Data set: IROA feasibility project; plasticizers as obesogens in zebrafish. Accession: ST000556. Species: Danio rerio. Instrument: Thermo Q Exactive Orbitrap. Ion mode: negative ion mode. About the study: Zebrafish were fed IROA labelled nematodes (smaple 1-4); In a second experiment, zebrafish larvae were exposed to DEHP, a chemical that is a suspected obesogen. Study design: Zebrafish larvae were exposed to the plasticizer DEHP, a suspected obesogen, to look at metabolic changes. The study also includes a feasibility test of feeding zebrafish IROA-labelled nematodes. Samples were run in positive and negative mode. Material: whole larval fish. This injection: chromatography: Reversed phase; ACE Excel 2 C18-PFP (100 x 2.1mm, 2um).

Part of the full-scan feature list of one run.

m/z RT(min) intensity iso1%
88.899 6.63 4.1e4 -
331.079 6.63 2.8e4 -
222.062 6.64 3.5e4 -
199.007 6.65 3.5e4 -
237.033 6.66 2.5e4 -
222.096 6.67 4.6e4 20
159.041 6.67 3.5e4 -
230.114 6.67 1.0e5 -
92.025 6.68 1.2e5 -
572.114 6.68 5.9e4 32
226.047 6.69 2.6e4 -
114.019 6.69 1.8e5 -
99.019 6.69 1.3e5 -
96.009 6.69 7.7e4 -
153.030 6.69 6.7e4 -
595.142 6.69 2.7e4 -
97.040 6.70 7.0e4 -
96.960 6.70 5.9e4 -
351.130 6.70 2.4e4 -
408.153 6.70 2.6e4 -
89.075 6.70 4.2e4 -
105.019 6.70 2.8e4 -
234.096 6.71 1.9e5 18
231.077 6.71 4.5e4 -
241.111 6.71 3.7e4 -
302.083 6.71 2.4e4 -
310.102 6.71 5.0e4 -
156.041 6.71 3.4e4 -
129.030 6.72 8.7e4 -
145.025 6.73 3.6e4 -
144.066 6.73 9.8e4 -
187.061 6.73 4.2e4 -
89.075 6.74 6.7e4 -
365.136 6.74 4.9e4 -
88.899 6.74 4.8e4 -
112.989 6.74 3.6e4 -
88.902 6.74 2.4e4 -
126.019 6.75 5.5e4 -
255.048 6.75 2.7e4 -
127.015 6.75 6.0e4 -
95.024 6.76 5.5e4 -
301.151 6.76 3.0e4 -
137.036 6.77 1.3e5 -
243.991 6.77 5.1e4 -
310.102 6.77 4.4e4 -
178.977 6.77 3.4e4 -
231.077 6.78 5.6e4 23
241.111 6.78 5.2e4 -
92.007 6.78 7.4e4 -
89.074 6.79 5.9e4 -
88.899 6.80 5.6e4 -
157.051 6.80 2.0e5 9
246.109 6.81 8.6e4 -
238.091 6.81 2.8e4 -
187.108 6.83 5.9e4 -
155.046 6.85 6.1e4 -
110.024 6.85 5.5e4 -
146.046 6.86 3.0e4 -
135.020 6.86 2.8e4 -
236.043 6.86 2.5e4 -
89.024 6.87 6.4e4 -
242.114 6.87 6.3e4 -
234.096 6.87 2.8e4 -
92.025 6.89 1.2e5 -
230.114 6.89 1.0e5 -
222.096 6.89 4.4e4 -
127.040 6.91 8.7e4 -
92.007 6.91 7.4e4 -
100.040 6.91 3.7e4 -
237.033 6.91 4.9e4 -
235.071 6.92 8.9e4 -
123.020 6.93 1.1e5 -
302.050 6.93 4.7e4 29
168.041 6.93 4.6e4 -
183.040 6.93 3.0e4 -
143.046 6.94 6.4e4 -
131.046 6.94 2.4e4 -
89.075 6.94 3.9e4 -
372.053 6.94 3.2e4 -
304.067 6.95 1.5e5 21
88.899 6.95 3.9e4 -
366.035 6.95 3.8e4 -
88.983 6.95 4.8e4 -
293.115 6.95 1.8e5 17
180.041 6.95 5.2e4 -
92.025 6.96 1.2e5 7
92.007 6.96 6.7e4 -
150.031 6.97 3.9e4 -
309.110 6.97 9.3e4 20
95.025 6.97 6.5e4 -
170.057 6.97 3.3e4 -
98.036 6.97 2.5e4 -
198.051 6.98 3.4e4 -
92.007 6.98 6.9e4 -
258.109 6.99 5.3e4 -
267.045 6.99 4.0e4 -
250.091 6.99 2.8e4 -
424.041 7.00 2.5e4 -
362.072 7.00 1.3e5 17
384.078 7.00 1.2e5 14
235.070 7.00 4.3e4 -
194.056 7.02 4.3e4 -
231.087 7.02 4.2e4 -
166.051 7.02 3.8e4 -
210.052 7.02 2.8e4 -
213.038 7.04 3.3e4 -
167.032 7.04 6.4e4 -
229.002 7.04 2.9e4 -
171.012 7.05 3.2e4 -
155.991 7.06 4.5e4 -
89.075 7.06 3.4e4 -
88.899 7.06 2.9e4 -
382.101 7.07 3.4e4 -
199.007 7.07 3.0e4 -
129.056 7.08 9.8e4 7
95.024 7.08 5.3e4 -
197.043 7.08 3.0e4 -
91.030 7.09 2.5e4 -
89.075 7.10 3.4e4 -
88.899 7.10 3.0e4 -
227.103 7.11 2.9e4 -
107.025 7.11 1.1e5 -
111.020 7.12 1.5e5 -
267.045 7.12 3.9e4 -
355.161 7.12 3.5e4 -
173.045 7.12 2.6e4 -
92.007 7.13 7.0e4 -
88.966 7.13 3.4e4 -
112.989 7.13 4.6e4 -
493.193 7.14 6.9e4 32
95.025 7.14 7.4e4 -
91.030 7.14 3.0e4 -
89.010 7.15 3.5e4 -
310.930 7.15 4.9e4 -
281.112 7.17 4.3e4 -
231.087 7.18 4.4e4 -
232.915 7.20 2.5e4 -
125.036 7.21 1.7e5 -
164.957 7.21 7.1e4 -
802.309 7.21 4.0e4 39
248.960 7.22 6.7e4 -
92.025 7.23 1.0e5 -
92.007 7.23 7.2e4 -
219.088 7.23 6.3e4 -
859.335 7.23 1.1e5 44
429.163 7.23 6.5e4 43
304.914 7.23 6.2e4 -
346.163 7.23 3.8e4 -
228.034 7.24 6.8e4 -
112.989 7.24 4.8e4 -
92.007 7.25 7.1e4 11
129.976 7.26 3.0e4 -
88.899 7.26 2.6e4 -
89.074 7.26 2.5e4 -
201.077 7.27 2.9e4 -
92.007 7.28 7.2e4 -
231.087 7.28 5.0e4 -
191.057 7.29 2.5e4 -
88.965 7.29 3.0e4 -
245.103 7.30 6.6e4 -
187.061 7.31 1.2e5 8
160.842 7.31 4.6e4 -
695.251 7.31 4.0e4 29
189.984 7.31 3.0e4 -
143.071 7.31 1.4e5 9
102.956 7.31 1.4e5 -
152.978 7.31 5.0e4 -
162.839 7.31 3.4e4 -
255.048 7.31 2.7e4 -
114.990 7.32 3.0e4 -
157.051 7.32 2.7e4 -
104.954 7.33 5.1e4 -
125.900 7.34 6.5e4 -
89.075 7.34 3.2e4 -
128.035 7.34 4.4e4 -
245.103 7.35 6.3e4 -
281.112 7.35 6.2e4 -
180.923 7.35 3.4e4 -
182.921 7.35 2.5e4 -
687.287 7.36 2.7e4 42
136.863 7.36 1.3e5 -
123.902 7.37 1.0e5 -
114.936 7.37 5.0e4 -
206.068 7.39 3.0e4 -
157.062 7.39 2.4e4 -
354.041 7.39 5.3e4 -
178.036 7.39 4.5e4 -
433.121 7.39 3.1e4 -
82.029 7.39 3.1e4 -
402.017 7.39 2.9e4 -
352.043 7.39 1.8e5 -
234.063 7.39 1.8e5 -
430.059 7.39 1.7e5 17
357.080 7.39 9.7e4 15
386.094 7.39 9.4e4 10
392.062 7.39 8.9e4 21
673.130 7.39 7.7e4 28
293.554 7.39 5.6e4 -
379.100 7.39 4.8e4 -
906.246 7.39 4.5e4 -
